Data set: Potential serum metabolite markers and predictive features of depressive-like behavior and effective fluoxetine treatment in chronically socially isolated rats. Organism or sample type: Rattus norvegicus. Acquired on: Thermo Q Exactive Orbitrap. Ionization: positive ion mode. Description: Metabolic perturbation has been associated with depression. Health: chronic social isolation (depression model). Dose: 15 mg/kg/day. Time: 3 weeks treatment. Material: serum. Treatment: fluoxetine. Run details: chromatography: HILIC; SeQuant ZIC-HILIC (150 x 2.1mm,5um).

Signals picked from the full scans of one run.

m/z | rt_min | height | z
166.0261 | 9.10 | 2.5e5 | -
140.0104 | 9.10 | 2.4e5 | -
98.9840 | 9.10 | 1.2e5 | -
520.3800 | 9.15 | 1.0e6 | -
542.3235 | 9.15 | 8.0e5 | 1
156.0715 | 9.15 | 6.5e5 | -
130.5869 | 9.15 | 4.3e5 | -
502.3288 | 9.15 | 3.7e5 | -
71.0708 | 9.15 | 1.7e5 | -
83.0686 | 9.15 | 1.7e5 | -
508.3389 | 9.21 | 1.6e6 | 1
83.0575 | 9.21 | 9.7e5 | -
478.3281 | 9.21 | 6.3e5 | -
104.1033 | 9.21 | 2.5e5 | -
71.0715 | 9.21 | 2.4e5 | -
86.0936 | 9.21 | 1.4e5 | -
124.0831 | 9.27 | 1.5e6 | -
102.0547 | 9.27 | 8.4e5 | -
110.0198 | 9.27 | 7.2e5 | -
155.0683 | 9.27 | 6.8e5 | -
124.3339 | 9.27 | 4.5e5 | -
584.3330 | 9.27 | 2.1e5 | -
130.5332 | 9.27 | 8.2e4 | -
538.4207 | 9.32 | 5.4e5 | -
480.3080 | 9.32 | 4.8e5 | -
189.1230 | 9.32 | 3.8e5 | -
167.0893 | 9.32 | 8.2e4 | -
506.3594 | 9.38 | 1.7e6 | -
204.1226 | 9.38 | 1.3e6 | -
146.1172 | 9.38 | 1.2e6 | -
202.1182 | 9.38 | 5.5e5 | -
380.2548 | 9.38 | 5.2e5 | -
494.3597 | 9.38 | 2.7e5 | -
88.0755 | 9.38 | 2.0e5 | -
802.6848 | 9.38 | 1.1e5 | -
248.1486 | 9.43 | 1.6e6 | -
141.1132 | 9.43 | 1.2e6 | -
512.3335 | 9.43 | 1.2e6 | 1
83.0627 | 9.43 | 9.1e5 | -
120.1017 | 9.43 | 6.2e5 | -
536.3338 | 9.43 | 5.4e5 | -
480.3434 | 9.43 | 5.0e5 | -
328.1381 | 9.43 | 4.8e5 | -
111.0551 | 9.43 | 3.5e5 | -
156.1016 | 9.43 | 3.3e5 | -
279.1330 | 9.43 | 2.2e5 | -
127.0724 | 9.43 | 2.0e5 | -
130.1589 | 9.43 | 1.9e5 | -
782.5663 | 9.43 | 1.8e5 | -
102.1275 | 9.43 | 1.7e5 | -
814.6835 | 9.43 | 1.6e5 | -
70.0648 | 9.43 | 1.4e5 | -
817.7023 | 9.43 | 1.3e5 | -
194.1171 | 9.43 | 1.0e5 | -
168.0650 | 9.48 | 1.4e6 | -
129.1020 | 9.48 | 4.6e5 | -
142.0859 | 9.48 | 2.8e5 | -
810.5971 | 9.48 | 2.1e5 | -
163.0596 | 9.48 | 1.2e5 | -
280.1379 | 9.48 | 8.7e4 | -
102.0911 | 9.54 | 1.5e6 | -
144.0650 | 9.54 | 7.6e5 | -
85.0280 | 9.54 | 5.0e5 | -
74.0599 | 9.54 | 4.5e5 | -
60.0805 | 9.54 | 3.7e5 | -
443.2595 | 9.54 | 3.6e5 | -
382.2706 | 9.54 | 3.1e5 | -
88.0503 | 9.54 | 2.5e5 | -
217.1540 | 9.54 | 2.0e5 | -
221.0914 | 9.54 | 1.9e5 | -
223.9877 | 9.54 | 1.3e5 | -
378.2401 | 9.54 | 8.0e4 | -
213.9821 | 9.59 | 7.5e5 | -
172.9559 | 9.59 | 5.9e5 | -
159.1121 | 9.59 | 5.0e5 | -
130.0494 | 9.59 | 2.1e5 | -
203.0521 | 9.59 | 1.9e5 | -
146.0598 | 9.59 | 1.5e5 | -
784.5779 | 9.59 | 1.0e5 | -
180.0861 | 9.64 | 1.2e6 | -
378.1592 | 9.64 | 9.5e5 | -
80.0492 | 9.64 | 8.3e5 | -
76.0755 | 9.64 | 7.1e5 | -
64.0158 | 9.64 | 6.9e5 | -
249.0078 | 9.64 | 6.2e5 | -
145.0488 | 9.64 | 4.7e5 | -
83.0638 | 9.64 | 4.6e5 | -
85.0282 | 9.64 | 4.6e5 | -
79.0289 | 9.64 | 4.5e5 | -
245.1488 | 9.64 | 2.8e5 | -
127.0386 | 9.64 | 2.7e5 | -
133.0605 | 9.64 | 2.6e5 | -
758.5661 | 9.64 | 2.5e5 | 1
786.5966 | 9.64 | 2.0e5 | -
97.0282 | 9.64 | 1.6e5 | -
811.6003 | 9.64 | 1.6e5 | -
120.0653 | 9.64 | 8.9e4 | -
546.2805 | 9.64 | 8.0e4 | -
297.1435 | 9.64 | 7.8e4 | -
82.0525 | 9.64 | 6.1e4 | -
104.0703 | 9.69 | 8.7e5 | -
413.1363 | 9.69 | 8.4e5 | -
126.0659 | 9.69 | 6.4e5 | -
357.1054 | 9.69 | 4.6e5 | -
105.0421 | 9.69 | 3.9e5 | -
359.1027 | 9.69 | 3.8e5 | -
114.0910 | 9.69 | 2.7e5 | -
86.0598 | 9.69 | 1.7e5 | -
142.1165 | 9.69 | 1.5e5 | -
128.1066 | 9.69 | 1.1e5 | -
124.0392 | 9.69 | 9.0e4 | -
136.0424 | 9.75 | 1.5e6 | -
60.0445 | 9.75 | 5.8e5 | -
112.1118 | 9.75 | 3.0e5 | -
228.1071 | 9.75 | 2.2e5 | -
516.1152 | 9.75 | 2.1e5 | -
98.0598 | 9.75 | 8.1e4 | -
158.1048 | 9.80 | 5.7e5 | -
71.0369 | 9.80 | 1.8e5 | -
247.1281 | 9.86 | 1.2e6 | -
245.1601 | 9.86 | 6.4e5 | -
136.0753 | 9.86 | 3.9e5 | -
301.2111 | 9.91 | 7.9e5 | -
342.0432 | 9.91 | 7.9e5 | -
554.0555 | 9.91 | 7.4e5 | -
446.0517 | 9.91 | 6.1e5 | -
118.0640 | 9.91 | 4.4e5 | -
821.0679 | 9.91 | 2.2e5 | -
367.1488 | 9.91 | 1.7e5 | -
720.0535 | 9.91 | 1.3e5 | -
714.0627 | 9.96 | 1.4e6 | -
336.0520 | 9.96 | 1.0e6 | -
552.0585 | 9.96 | 1.0e6 | -
553.0570 | 9.96 | 1.0e6 | -
444.0550 | 9.96 | 6.9e5 | -
551.0600 | 9.96 | 6.6e5 | -
181.0370 | 9.96 | 5.7e5 | -
550.0607 | 9.96 | 5.5e5 | -
555.0542 | 9.96 | 5.4e5 | 1
710.0693 | 9.96 | 5.2e5 | -
874.0702 | 9.96 | 4.5e5 | 1
448.0493 | 9.96 | 4.1e5 | -
391.0522 | 9.96 | 3.7e5 | -
873.0730 | 9.96 | 3.6e5 | -
872.0719 | 9.96 | 3.3e5 | -
497.0564 | 9.96 | 3.0e5 | -
79.2283 | 9.96 | 2.9e5 | -
819.0694 | 9.96 | 2.4e5 | -
503.0471 | 9.96 | 1.9e5 | -
823.0633 | 9.96 | 1.5e5 | -
609.0530 | 9.96 | 1.4e5 | -
339.0465 | 9.96 | 1.4e5 | -
817.0722 | 9.96 | 1.3e5 | -
119.0924 | 10.02 | 1.2e6 | -
275.1955 | 10.02 | 4.0e5 | -
164.0700 | 10.02 | 4.0e5 | -
605.0600 | 10.02 | 3.7e5 | 1
160.0751 | 10.02 | 3.5e5 | -
395.0459 | 10.02 | 2.5e5 | -
442.0581 | 10.02 | 2.2e5 | -
723.0490 | 10.02 | 2.1e5 | -
232.0430 | 10.02 | 2.1e5 | -
174.0845 | 10.07 | 1.3e6 | -
130.0673 | 10.07 | 1.1e6 | -
121.0642 | 10.07 | 1.1e6 | -
91.0540 | 10.07 | 8.4e5 | -
362.1433 | 10.07 | 6.2e5 | -
137.0594 | 10.07 | 5.3e5 | -
127.0753 | 10.07 | 5.2e5 | -
156.0738 | 10.07 | 4.5e5 | -
166.0851 | 10.07 | 4.3e5 | -
255.1330 | 10.12 | 1.4e6 | -
67.0416 | 10.12 | 5.2e5 | -
295.1281 | 10.12 | 4.7e5 | -
85.0282 | 10.12 | 4.7e5 | -
118.1001 | 10.18 | 1.1e6 | -
110.0200 | 10.18 | 7.5e5 | -
213.9824 | 10.18 | 4.0e5 | -
61.0284 | 10.18 | 1.4e5 | -
201.9897 | 10.23 | 5.6e5 | -
116.0792 | 10.23 | 4.8e5 | -
144.9818 | 10.23 | 4.2e5 | -
174.1120 | 10.23 | 4.2e5 | -
257.0209 | 10.23 | 3.7e5 | -
245.1600 | 10.23 | 2.9e5 | -
84.0661 | 10.23 | 1.2e5 | -
121.0806 | 10.28 | 1.3e6 | -
157.0968 | 10.28 | 3.8e5 | -
68.0494 | 10.28 | 2.9e5 | -
522.3542 | 10.28 | 2.3e5 | -
312.1102 | 10.28 | 1.7e5 | -
98.0599 | 10.28 | 1.6e5 | -
120.0652 | 10.28 | 1.3e5 | -
126.0548 | 10.28 | 1.3e5 | -
61.0397 | 10.34 | 1.1e6 | -
158.0807 | 10.34 | 1.0e6 | -
124.0389 | 10.34 | 5.9e5 | -
148.0964 | 10.34 | 3.7e5 | -
216.1225 | 10.34 | 2.3e5 | -
758.5668 | 10.34 | 2.0e5 | -
112.0757 | 10.34 | 1.8e5 | -
168.0650 | 10.34 | 1.7e5 | -
344.0962 | 10.34 | 1.7e5 | -
83.0525 | 10.34 | 1.5e5 | -
83.0692 | 10.34 | 1.5e5 | -
84.0442 | 10.34 | 1.2e5 | -
192.1014 | 10.34 | 9.6e4 | -
86.9084 | 10.39 | 1.4e6 | -
178.0858 | 10.39 | 1.3e6 | -
245.1488 | 10.39 | 1.2e6 | -
162.1119 | 10.39 | 9.4e5 | -
182.9847 | 10.39 | 7.6e5 | -
125.9374 | 10.39 | 5.7e5 | -
456.1849 | 10.39 | 5.5e5 | 1
132.0652 | 10.39 | 5.4e5 | -
83.0576 | 10.39 | 4.9e5 | -
88.0391 | 10.39 | 3.8e5 | -
203.1497 | 10.39 | 3.7e5 | -
544.3379 | 10.39 | 2.6e5 | 1
127.9349 | 10.39 | 2.3e5 | -
212.0946 | 10.39 | 2.1e5 | -
204.1225 | 10.39 | 1.9e5 | -
195.1222 | 10.39 | 1.6e5 | -
297.1436 | 10.39 | 1.5e5 | -
262.1278 | 10.39 | 1.4e5 | -
342.3355 | 10.39 | 1.4e5 | -
366.3353 | 10.39 | 1.0e5 | -
188.0913 | 10.39 | 1.0e5 | -
256.2991 | 10.39 | 9.0e4 | -
810.5967 | 10.39 | 8.6e4 | -
204.1336 | 10.39 | 7.7e4 | -
111.0551 | 10.39 | 5.8e4 | -
158.0960 | 10.39 | 5.6e4 | -
97.0758 | 10.39 | 5.0e4 | -
141.1131 | 10.45 | 1.6e6 | 1
62.0602 | 10.45 | 7.1e5 | -
123.0550 | 10.45 | 3.2e5 | -
176.0104 | 10.45 | 2.9e5 | -
280.1382 | 10.45 | 2.8e5 | -
194.1172 | 10.45 | 2.6e5 | -
146.1171 | 10.45 | 2.0e5 | -
189.0520 | 10.45 | 1.0e5 | -
134.0809 | 10.50 | 6.4e5 | -
196.0730 | 10.50 | 5.0e5 | -
233.0780 | 10.50 | 2.1e5 | -
534.2940 | 10.50 | 1.7e5 | -
191.9819 | 10.50 | 1.5e5 | -
558.2942 | 10.50 | 7.6e4 | -
116.8906 | 10.50 | 7.4e4 | -
81.0469 | 10.50 | 5.9e4 | -
256.9818 | 10.50 | 5.6e4 | -
277.1040 | 10.50 | 4.8e4 | -
152.0218 | 10.50 | 3.3e4 | -
112.8955 | 10.56 | 1.4e6 | -
74.0963 | 10.56 | 7.4e5 | -
114.8924 | 10.56 | 3.9e5 | -
179.9820 | 10.56 | 2.1e5 | -
259.0918 | 10.56 | 1.9e5 | -
335.0031 | 10.56 | 1.0e5 | -
297.0474 | 10.56 | 6.4e4 | -
268.8540 | 10.56 | 6.2e4 | -
214.9538 | 10.56 | 6.1e4 | -
302.9870 | 10.56 | 5.8e4 | -
794.6133 | 10.61 | 1.3e6 | -
796.6115 | 10.61 | 1.1e6 | -
878.5742 | 10.61 | 6.9e5 | -
280.8176 | 10.61 | 6.1e5 | -
880.5729 | 10.61 | 6.0e5 | -
630.6872 | 10.61 | 4.4e5 | -
122.9290 | 10.61 | 3.8e5 | -
122.9195 | 10.61 | 3.8e5 | -
220.9009 | 10.61 | 3.4e5 | -
282.8151 | 10.61 | 3.3e5 | -
448.7398 | 10.61 | 2.3e5 | -
532.7015 | 10.61 | 2.2e5 | -
388.8229 | 10.61 | 1.8e5 | -
450.7377 | 10.61 | 1.8e5 | -
534.6992 | 10.61 | 1.7e5 | -
364.7790 | 10.61 | 1.7e5 | -
334.8725 | 10.61 | 1.7e5 | -
122.9184 | 10.61 | 1.6e5 | -
616.6620 | 10.61 | 1.2e5 | -
418.8334 | 10.61 | 1.1e5 | -
168.9485 | 10.61 | 1.1e5 | -
702.6207 | 10.61 | 8.9e4 | -
700.6231 | 10.61 | 8.8e4 | -
610.7173 | 10.61 | 7.7e4 | -
284.8129 | 10.61 | 7.2e4 | -
464.8393 | 10.61 | 7.1e4 | -
122.9169 | 10.61 | 7.0e4 | -
356.0497 | 10.61 | 6.4e4 | -
219.0261 | 10.61 | 6.3e4 | -
784.5820 | 10.61 | 6.1e4 | -
528.7546 | 10.61 | 5.3e4 | -
247.0937 | 10.61 | 4.7e4 | -
582.2939 | 10.61 | 4.4e4 | -
105.0445 | 10.61 | 3.4e4 | -
560.3099 | 10.61 | 2.7e4 | -
129.0737 | 10.61 | 2.4e4 | -
712.6502 | 10.67 | 1.5e6 | -
294.8424 | 10.67 | 1.2e6 | -
80.9929 | 10.67 | 1.1e6 | -
546.7264 | 10.67 | 7.8e5 | -
462.7649 | 10.67 | 7.7e5 | -
166.9504 | 10.67 | 7.6e5 | -
304.8619 | 10.67 | 4.7e5 | -
212.9557 | 10.67 | 4.6e5 | -
210.8816 | 10.67 | 4.5e5 | -
163.0975 | 10.67 | 4.4e5 | -
83.0574 | 10.67 | 3.9e5 | -
378.8033 | 10.67 | 3.5e5 | -
274.8726 | 10.67 | 3.4e5 | -
136.9399 | 10.67 | 3.0e5 | -
80.9866 | 10.67 | 2.2e5 | -
190.9115 | 10.67 | 2.2e5 | -
140.0816 | 10.67 | 2.1e5 | -
203.1386 | 10.67 | 1.6e5 | -
196.8567 | 10.67 | 1.6e5 | -
442.7949 | 10.67 | 1.5e5 | -
358.8336 | 10.67 | 1.5e5 | -
526.7559 | 10.67 | 1.5e5 | -
164.9347 | 10.67 | 1.4e5 | -
618.6594 | 10.67 | 1.3e5 | -
366.7766 | 10.67 | 1.3e5 | -
670.7168 | 10.67 | 1.1e5 | -
250.9113 | 10.67 | 1.0e5 | -
380.8780 | 10.67 | 9.7e4 | -
296.9167 | 10.67 | 8.8e4 | -
176.1130 | 10.67 | 8.0e4 | -
222.8991 | 10.67 | 7.5e4 | -
336.8701 | 10.67 | 7.0e4 | -
352.8151 | 10.67 | 6.8e4 | -
139.9144 | 10.67 | 5.8e4 | -
206.9817 | 10.67 | 4.1e4 | -
289.1403 | 10.67 | 4.0e4 | -
444.7929 | 10.67 | 3.7e4 | -
79.9816 | 10.67 | 3.7e4 | -
201.1019 | 10.67 | 3.6e4 | -
204.0863 | 10.67 | 3.1e4 | -
178.1222 | 10.67 | 2.7e4 | -
100.0755 | 10.73 | 1.7e6 | -
146.0809 | 10.73 | 5.5e5 | -
106.9503 | 10.73 | 1.1e5 | -
159.0914 | 10.73 | 3.5e4 | -
127.0499 | 10.78 | 7.8e5 | -
103.0863 | 10.78 | 4.0e5 | -
150.0580 | 10.78 | 3.1e5 | -
266.1083 | 10.78 | 1.6e5 | -
146.0432 | 10.78 | 1.3e5 | -
126.0369 | 10.78 | 6.0e4 | -
129.1044 | 10.78 | 5.3e4 | -
74.0963 | 10.83 | 1.5e6 | -
166.0859 | 10.83 | 9.6e5 | -
123.0852 | 10.83 | 9.6e5 | -
144.9819 | 10.83 | 7.7e5 | -
125.0149 | 10.83 | 6.8e5 | -
245.1489 | 10.83 | 4.7e5 | -
86.0598 | 10.83 | 4.4e5 | -
60.0558 | 10.83 | 4.1e5 | -
88.0755 | 10.83 | 4.1e5 | -
145.1050 | 10.83 | 3.2e5 | -
127.0120 | 10.83 | 1.3e5 | -
83.0683 | 10.83 | 1.2e5 | -
86.0962 | 10.89 | 7.1e5 | -
162.1415 | 10.89 | 5.4e5 | -
94.0523 | 10.89 | 3.1e5 | -
139.1188 | 10.89 | 2.7e5 | -
162.0545 | 10.89 | 1.9e5 | -
124.0997 | 10.89 | 1.8e5 | -
240.0783 | 10.89 | 9.1e4 | -
73.0841 | 10.89 | 3.7e4 | -
134.0810 | 10.94 | 6.4e5 | -
60.0806 | 10.94 | 6.4e5 | -
144.0650 | 10.94 | 5.0e5 | -
133.0606 | 10.94 | 1.4e5 | -
142.0858 | 10.94 | 1.4e5 | -
114.0548 | 10.94 | 1.1e5 | -
85.0262 | 10.94 | 1.0e5 | -
64.0158 | 10.99 | 1.3e6 | -
84.0572 | 10.99 | 6.8e5 | -
60.0801 | 10.99 | 4.2e5 | -
154.9897 | 10.99 | 2.4e5 | -
100.1114 | 10.99 | 2.3e5 | -
153.0657 | 10.99 | 1.4e5 | -
91.9493 | 10.99 | 1.3e5 | -
138.0910 | 10.99 | 9.8e4 | -
76.0392 | 10.99 | 9.8e4 | -
182.9847 | 11.05 | 1.3e6 | -
90.0911 | 11.05 | 4.6e5 | -
130.1588 | 11.05 | 4.6e5 | -
146.9801 | 11.05 | 3.5e5 | -
197.0003 | 11.05 | 3.3e5 | -
138.9948 | 11.05 | 3.1e5 | -
168.0383 | 11.05 | 1.8e5 | -
102.1275 | 11.05 | 1.5e5 | -
139.9876 | 11.05 | 7.6e4 | -
140.0679 | 11.10 | 8.0e5 | -
83.0631 | 11.10 | 6.0e5 | -
216.9222 | 11.15 | 4.8e5 | -
218.9195 | 11.15 | 1.5e5 | -
